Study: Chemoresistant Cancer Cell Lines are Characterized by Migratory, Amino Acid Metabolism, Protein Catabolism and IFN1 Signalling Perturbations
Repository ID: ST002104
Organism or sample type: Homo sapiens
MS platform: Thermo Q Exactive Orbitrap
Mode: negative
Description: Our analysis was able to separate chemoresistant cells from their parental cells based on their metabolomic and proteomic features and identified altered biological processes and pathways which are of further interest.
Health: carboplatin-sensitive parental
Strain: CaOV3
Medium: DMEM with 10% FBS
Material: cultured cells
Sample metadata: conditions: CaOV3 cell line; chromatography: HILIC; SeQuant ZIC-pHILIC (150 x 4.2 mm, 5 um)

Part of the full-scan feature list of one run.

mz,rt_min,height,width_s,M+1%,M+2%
482.4379,14.08,7.1e5,14,-,-
409.8855,14.08,7.0e5,17,-,-
663.0150,14.08,6.5e5,17,-,-
273.9249,14.08,6.5e5,30,-,-
250.9393,14.10,3.2e6,55,-,-
336.8954,14.10,3.2e6,29,-,-
627.9189,14.10,6.3e5,15,-,-
340.9448,14.10,5.8e5,35,-,-
231.0356,14.11,1.6e6,14,-,-
296.9065,14.11,1.3e6,40,-,-
180.0873,14.11,1.0e6,11,-,-
418.4657,14.11,9.1e5,14,-,-
545.9094,14.11,8.3e5,5,-,-
446.0490,14.11,6.6e5,7,-,-
494.0541,14.11,6.5e5,16,-,-
134.9728,14.11,6.2e5,38,-,-
691.8927,14.11,6.2e5,12,-,-
217.0826,14.11,5.7e5,16,-,-
479.0231,14.13,3.2e6,16,-,-
105.9356,14.13,3.1e6,72,-,-
501.9461,14.13,2.7e6,15,14,-
448.9642,14.13,2.4e6,13,-,-
94.9803,14.13,1.8e6,95,-,-
554.9274,14.13,1.8e6,14,39,-
368.3827,14.13,1.6e6,27,-,-
124.0013,14.13,1.4e6,80,-,-
515.8495,14.13,1.3e6,21,-,-
477.0511,14.13,1.1e6,9,-,-
601.0149,14.13,9.0e5,18,-,-
387.4650,14.13,8.3e5,16,-,-
630.8315,14.13,7.9e5,32,-,-
116.9342,14.13,6.8e5,82,-,-
440.4473,14.13,6.1e5,8,-,-
419.1277,14.13,5.6e5,11,-,-
417.9636,14.14,4.6e6,15,-,-
375.9725,14.14,4.5e6,14,-,-
389.0866,14.14,4.3e6,15,19,-
459.9551,14.14,3.7e6,15,-,-
428.9546,14.14,3.6e6,15,-,-
439.9453,14.14,3.0e6,15,-,-
523.9274,14.14,2.8e6,12,12,-
481.9367,14.14,2.2e6,15,-,-
473.0687,14.14,1.9e6,15,-,-
584.9876,14.14,1.8e6,14,-,-
405.9677,14.14,1.7e6,15,-,-
492.9271,14.14,1.6e6,15,-,-
543.9366,14.14,1.6e6,14,-,-
313.0389,14.14,1.4e6,13,-,-
353.9765,14.14,1.4e6,15,-,-
96.9879,14.14,1.4e6,53,-,-
542.9319,14.14,1.2e6,16,-,-
490.9551,14.14,1.1e6,14,32,-
437.9726,14.14,1.0e6,8,-,-
376.4740,14.14,9.7e5,15,-,-
406.1008,14.14,9.2e5,16,-,-
659.1996,14.14,8.1e5,9,-,-
499.0335,14.14,8.1e5,11,-,-
690.9524,14.14,7.7e5,15,-,-
615.2358,14.14,6.4e5,8,-,-
189.8644,14.14,6.3e5,12,-,-
520.9474,14.14,6.0e5,23,-,-
583.0160,14.14,6.0e5,12,-,-
449.4654,14.14,5.6e5,11,-,-
519.0445,14.16,4.3e6,14,16,-
187.0721,14.16,3.7e6,12,-,-
512.9367,14.16,3.2e6,13,-,-
373.0598,14.16,3.2e6,15,16,-
470.9457,14.16,2.8e6,15,-,-
411.0684,14.16,2.8e6,15,-,-
406.9741,14.16,2.5e6,12,25,-
603.0254,14.16,2.0e6,14,-,-
291.0571,14.16,1.9e6,15,-,-
250.0929,14.16,1.5e6,14,-,-
579.0334,14.16,1.5e6,14,-,-
668.9700,14.16,1.3e6,13,-,-
451.0876,14.16,1.2e6,15,-,-
263.1244,14.16,1.1e6,13,-,-
532.9454,14.16,1.1e6,17,-,-
585.9279,14.16,1.0e6,17,-,-
497.0623,14.16,9.8e5,13,-,-
708.9875,14.16,9.7e5,10,-,-
572.0231,14.16,9.5e5,9,-,-
489.9503,14.16,9.5e5,12,-,-
436.9677,14.16,9.4e5,12,-,-
637.2171,14.16,9.1e5,9,-,-
649.9011,14.16,9.0e5,15,-,-
537.8318,14.16,8.3e5,22,-,-
687.0068,14.16,8.2e5,13,-,-
495.8403,14.16,7.4e5,24,-,-
792.9722,14.16,7.1e5,12,-,-
684.9973,14.16,7.0e5,16,-,-
239.0646,14.16,7.0e5,13,-,-
561.0313,14.16,6.6e5,9,-,-
373.0849,14.16,6.5e5,16,-,-
188.9215,14.16,6.2e5,68,-,-
601.8044,14.16,6.1e5,26,-,-
574.9375,14.16,5.9e5,15,-,-
168.9613,14.16,5.8e5,41,-,-
563.0057,14.17,4.3e6,15,16,-
386.9635,14.17,3.8e6,16,13,-
625.0067,14.17,3.0e6,13,17,-
228.9548,14.17,2.8e6,66,-,-
646.9873,14.17,2.3e6,15,17,-
473.8581,14.17,1.8e6,25,-,-
517.0320,14.17,1.7e6,15,32,-
364.9817,14.17,1.6e6,13,-,-
209.0540,14.17,1.4e6,13,-,-
394.9768,14.17,1.3e6,14,-,-
497.0316,14.17,1.2e6,14,-,-
576.9096,14.17,1.1e6,15,-,-
433.0766,14.17,9.8e5,12,-,-
560.0290,14.17,8.5e5,6,-,-
455.0587,14.17,8.3e5,11,-,-
730.9701,14.17,8.2e5,15,-,-
334.9183,14.17,7.7e5,17,-,-
500.9412,14.17,7.7e5,15,-,-
488.0425,14.17,7.6e5,10,-,-
496.0548,14.17,7.3e5,12,-,-
524.4291,14.17,6.3e5,14,-,-
502.4475,14.17,6.2e5,9,-,-
660.8883,14.17,6.1e5,14,-,-
735.8540,14.17,5.5e5,9,-,-
407.0971,14.19,3.5e6,15,20,-
431.8671,14.19,2.4e6,27,-,-
333.9816,14.19,2.0e6,13,-,-
565.9187,14.19,1.2e6,14,-,-
388.0903,14.19,1.1e6,15,-,-
681.1816,14.19,1.0e6,9,-,-
596.9185,14.19,9.4e5,16,-,-
395.9815,14.19,8.4e5,15,-,-
186.9719,14.19,7.1e5,32,-,-
557.8402,14.19,6.8e5,28,-,-
826.7285,14.19,5.8e5,22,-,-
404.0601,14.19,5.6e5,8,-,-
557.0521,14.20,1.2e6,12,-,-
534.9192,14.20,9.5e5,15,-,-
429.4560,14.20,9.3e5,16,-,-
410.0719,14.20,8.9e5,9,-,-
460.4561,14.20,7.0e5,16,-,-
479.9648,14.20,6.8e5,15,-,-
257.0777,14.20,6.1e5,10,-,-
495.0506,14.22,2.4e6,16,-,-
685.7762,14.22,1.1e6,11,-,-
326.0287,14.22,7.9e5,16,-,-
212.9989,14.22,7.6e5,64,-,-
218.0665,14.22,6.9e5,10,-,-
508.8360,14.22,6.5e5,31,-,-
357.9071,14.22,5.7e5,25,-,-
145.9833,14.23,4.0e6,73,-,-
229.9348,14.23,2.7e6,47,-,-
314.8996,14.23,2.4e6,30,-,-
559.8126,14.23,2.1e6,25,-,-
130.0508,14.23,1.9e6,11,-,-
526.8380,14.23,1.6e6,25,-,-
607.9106,14.23,1.5e6,15,-,-
458.9501,14.23,1.4e6,13,-,-
420.8770,14.23,1.2e6,30,-,-
416.9586,14.23,9.9e5,9,-,-
100.0014,14.23,8.8e5,25,-,-
303.9084,14.23,8.4e5,22,-,-
471.4474,14.23,8.0e5,14,-,-
352.9862,14.23,6.6e5,16,-,-
118.8967,14.23,5.7e5,12,-,-
509.1591,14.23,5.7e5,17,-,-
462.8674,14.25,3.7e6,34,-,-
376.1004,14.25,2.9e6,14,18,-
348.3869,14.25,2.4e6,28,62,-
568.8314,14.25,2.2e6,34,-,-
401.3688,14.25,1.4e6,28,-,-
453.8490,14.25,1.4e6,25,-,-
665.7771,14.25,1.4e6,25,-,-
738.7581,14.25,1.4e6,16,-,-
621.8135,14.25,1.1e6,24,-,-
771.7421,14.25,6.7e5,25,-,-
168.9725,14.25,6.1e5,47,-,-
441.8897,14.25,6.0e5,31,-,-
930.6882,14.26,4.2e6,25,-,-
389.8762,14.26,3.3e6,27,-,-
590.8133,14.26,3.1e6,35,-,-
1014.6707,14.26,2.3e6,25,-,-
304.0467,14.26,2.2e6,19,-,-
310.7326,14.26,2.0e6,9,-,-
398.0825,14.26,1.2e6,11,-,-
283.0679,14.26,1.0e6,19,-,-
1036.6500,14.26,9.2e5,25,-,-
164.9640,14.26,7.5e5,55,-,-
780.7588,14.26,6.8e5,12,-,-
401.6631,14.26,6.6e5,5,-,-
791.7413,14.26,6.4e5,24,-,-
718.7592,14.28,3.9e6,28,11,-
908.7051,14.28,2.3e6,14,-,-
178.0718,14.28,1.7e6,22,-,-
246.9420,14.28,1.7e6,33,-,-
316.7257,14.28,1.2e6,8,-,-
1098.6520,14.28,1.1e6,13,-,-
632.7952,14.28,1.1e6,12,-,-
167.9605,14.28,1.0e6,43,-,-
886.7237,14.28,9.7e5,13,-,-
234.7610,14.28,8.7e5,8,-,-
374.4391,14.28,6.7e5,15,-,-
321.4565,14.28,6.6e5,14,-,-
736.7965,14.28,6.5e5,15,-,-
559.9395,14.28,6.0e5,9,-,-
970.6856,14.28,5.9e5,25,-,-
312.7305,14.29,3.7e6,8,-,-
314.7283,14.29,3.1e6,7,-,-
802.7421,14.29,1.7e6,13,-,-
579.8121,14.29,1.7e6,25,-,-
524.8677,14.29,1.4e6,31,-,-
232.7637,14.29,1.2e6,8,-,-
205.9655,14.29,1.1e6,25,-,-
563.8899,14.29,9.1e5,8,-,-
992.6858,14.29,8.0e5,6,-,-
202.9523,14.29,7.5e5,23,-,-
552.8998,14.29,7.0e5,5,-,-
694.8001,14.29,6.4e5,16,-,-
102.9896,14.29,5.5e5,45,-,-
227.7931,14.31,2.8e6,15,-,-
674.7950,14.31,1.3e6,8,-,-
100.0014,14.31,1.2e6,62,-,-
610.8179,14.31,9.1e5,20,-,-
510.9080,14.31,8.6e5,9,-,-
418.8997,14.31,7.2e5,8,-,-
230.7658,14.31,6.4e5,9,-,-
627.8637,14.31,6.3e5,4,-,-
415.9357,14.31,6.1e5,5,-,-
614.8007,14.31,6.1e5,33,-,-
711.8476,14.31,5.6e5,4,-,-
190.9433,14.32,1.6e6,42,-,-
479.9083,14.32,1.4e6,10,30,-
402.8705,14.32,1.3e6,34,-,-
407.9053,14.32,8.2e5,5,-,-
266.0079,14.32,6.9e5,16,-,-
388.0286,14.32,5.9e5,15,-,-
214.0440,14.34,1.8e6,12,-,-
437.9168,14.34,1.3e6,11,-,-
183.9836,14.34,1.0e6,48,-,-
431.9929,14.34,9.0e5,15,-,-
574.8817,14.34,7.2e5,8,-,-
293.0986,14.34,6.7e5,14,-,-
453.9744,14.34,6.7e5,15,-,-
616.8723,14.34,6.0e5,11,-,-
363.9719,14.35,2.6e6,10,-,-
553.9185,14.35,2.3e6,10,-,-
341.9906,14.35,2.2e6,11,-,-
381.9828,14.35,1.8e6,11,-,-
652.7869,14.35,1.6e6,15,-,-
504.8532,14.35,1.5e6,11,-,-
588.8347,14.35,1.1e6,15,-,-
527.9481,14.35,1.1e6,8,-,-
406.9162,14.35,1.0e6,15,-,-
693.7901,14.35,9.6e5,8,-,-
521.8987,14.35,9.4e5,9,-,-
403.9642,14.35,8.0e5,14,-,-
426.9258,14.35,7.2e5,8,-,-
150.9621,14.35,6.5e5,25,-,-
758.7544,14.35,5.8e5,11,-,-
455.9463,14.35,5.7e5,12,-,-
447.9542,14.37,2.7e6,12,-,-
469.9361,14.37,1.7e6,10,-,-
580.9298,14.37,1.5e6,15,-,-
236.0262,14.37,1.4e6,13,-,-
425.9722,14.37,1.4e6,11,-,-
468.9167,14.37,1.1e6,11,-,-
516.9574,14.37,1.0e6,7,-,-
165.9731,14.37,9.4e5,34,-,-
438.9066,14.37,7.7e5,21,-,-
1004.7855,14.37,7.5e5,8,-,-
726.9134,14.37,7.3e5,5,-,-
659.8818,14.37,6.8e5,9,-,-
396.9132,14.37,6.5e5,10,-,-
271.9371,14.37,5.9e5,14,-,-
217.0472,14.37,5.7e5,6,-,-
466.9354,14.37,5.5e5,6,-,-
138.8599,14.38,2.9e6,28,-,-
558.9482,14.38,1.7e6,18,-,-
436.9264,14.38,1.6e6,19,-,-
531.9368,14.38,1.2e6,11,-,-
686.8933,14.38,1.0e6,17,-,-
542.8913,14.38,1.0e6,15,-,-
320.0079,14.38,1.0e6,9,-,-
485.9575,14.38,8.6e5,9,-,-
509.9560,14.38,7.7e5,10,-,-
144.0664,14.38,6.8e5,9,-,-
575.9889,14.38,6.7e5,12,-,-
564.8719,14.38,6.2e5,21,-,-
586.9799,14.38,6.0e5,9,-,-
298.0004,14.40,3.7e6,12,-,-
376.9059,14.40,3.5e6,19,-,-
474.9659,14.40,3.0e6,15,-,-
470.8702,14.40,1.3e6,15,-,-
458.9081,14.40,9.4e5,14,-,-
482.8705,14.40,8.7e5,18,-,-
569.9387,14.40,7.5e5,9,-,-
617.9787,14.40,7.1e5,9,-,-
294.0681,14.40,6.3e5,10,-,-
249.9947,14.40,5.8e5,8,-,-
244.9648,14.40,5.8e5,15,-,-
593.9092,14.40,5.5e5,10,-,-
290.9447,14.41,3.7e6,20,-,-
292.9239,14.41,3.0e6,18,-,-
332.9163,14.41,1.8e6,20,-,-
430.8774,14.41,1.3e6,22,-,-
564.9978,14.41,1.1e6,16,-,-
523.0064,14.41,1.0e6,16,-,-
564.7892,14.41,7.8e5,55,-,-
642.9299,14.41,7.7e5,14,-,-
512.0156,14.41,7.5e5,7,-,-
120.0381,14.41,7.2e5,22,-,-
602.9123,14.41,6.9e5,16,-,-
444.9554,14.41,6.3e5,7,-,-
270.0649,14.41,5.8e5,14,-,-
606.9884,14.41,5.7e5,6,-,-
310.9730,14.41,5.7e5,20,-,-
131.0348,14.43,4.4e6,20,-,-
414.9449,14.43,3.6e6,21,-,-
352.9452,14.43,3.0e6,19,-,-
354.9241,14.43,2.5e6,23,-,-
285.0200,14.43,2.3e6,19,-,-
332.1070,14.43,1.3e6,8,-,-
412.9654,14.43,1.3e6,19,-,-
498.9273,14.43,1.3e6,18,-,-
324.9137,14.43,1.2e6,17,-,-
664.9121,14.43,1.1e6,12,-,-
315.9663,14.43,9.5e5,10,-,-
438.0708,14.43,7.7e5,8,-,-
533.9979,14.43,7.6e5,12,-,-
536.9660,14.43,6.3e5,12,-,-
451.0045,14.43,6.2e5,10,-,-
296.9203,14.43,6.1e5,23,-,-
390.9838,14.44,2.9e6,21,-,-
310.1254,14.44,2.6e6,11,-,-
268.9627,14.44,1.9e6,17,-,-
246.9808,14.44,1.8e6,19,-,-
190.9546,14.44,1.7e6,30,-,-
496.9475,14.44,1.7e6,16,-,-
171.0273,14.44,1.6e6,22,-,-
256.9259,14.44,1.6e6,27,-,-
212.0650,14.44,1.4e6,10,-,-
270.9421,14.44,1.2e6,19,-,-
139.0010,14.44,1.1e6,19,-,-
173.0064,14.44,1.1e6,101,-,-
210.0023,14.44,1.0e6,8,-,-
190.0175,14.44,1.0e6,5,-,-
258.0465,14.44,8.3e5,14,-,-
760.9923,14.44,8.1e5,15,-,-
354.0889,14.44,7.8e5,9,-,-
533.0073,14.44,6.8e5,11,-,-
551.9875,14.44,6.6e5,17,-,-
452.9844,14.44,6.5e5,19,-,-
224.9728,14.44,6.4e5,18,-,-
162.9984,14.44,5.9e5,15,-,-
750.0005,14.44,5.5e5,5,-,-
224.9989,14.46,3.0e6,19,-,-
310.9345,14.46,1.5e6,20,-,-
194.9882,14.46,1.2e6,23,-,-
520.9094,14.46,1.1e6,17,-,-
288.9912,14.46,1.1e6,16,-,-
449.0259,14.46,8.9e5,18,-,-
210.0379,14.46,8.8e5,11,-,-
154.9958,14.46,8.4e5,20,-,-
114.0274,14.46,7.9e5,21,-,-
624.0282,14.46,7.7e5,10,-,-
666.0210,14.46,6.9e5,14,-,-
460.8906,14.46,6.8e5,45,-,-
481.0153,14.46,6.3e5,13,-,-
232.9650,14.46,5.8e5,10,-,-
493.9357,14.46,5.5e5,8,-,-
661.0787,14.46,5.5e5,8,-,-
125.9932,14.47,4.0e6,20,-,-
206.9881,14.47,2.3e6,19,-,-
188.0206,14.47,1.8e6,11,-,-
403.0822,14.47,1.8e6,15,-,-
282.0077,14.47,1.6e6,15,-,-
205.0090,14.47,1.6e6,16,-,-
321.0799,14.47,1.5e6,15,-,-
219.0478,14.47,1.2e6,18,-,-
593.0291,14.47,1.1e6,13,-,-
322.0004,14.47,1.1e6,18,-,-
111.0061,14.47,1.0e6,25,-,-
560.0557,14.47,8.0e5,10,-,-
602.0481,14.47,7.5e5,12,-,-
650.0876,14.47,7.5e5,9,-,-
582.0385,14.47,7.0e5,6,-,-
374.9270,14.47,6.9e5,14,-,-
312.9527,14.47,6.3e5,21,-,-
350.9656,14.47,6.0e5,12,-,-
484.1096,14.47,5.6e5,7,-,-
372.9732,14.47,5.6e5,17,-,-
142.9959,14.49,4.5e6,18,-,-
269.0874,14.49,3.6e6,20,-,-
307.0019,14.49,3.6e6,18,-,-
149.0452,14.49,3.0e6,19,-,-
203.0170,14.49,2.9e6,18,-,-
263.0382,14.49,2.6e6,20,-,-
571.0471,14.49,1.6e6,13,35,-
87.0085,14.49,1.5e6,27,-,-
300.9525,14.49,1.5e6,21,-,-
266.9837,14.49,1.3e6,17,-,-
487.0648,14.49,1.3e6,14,-,-
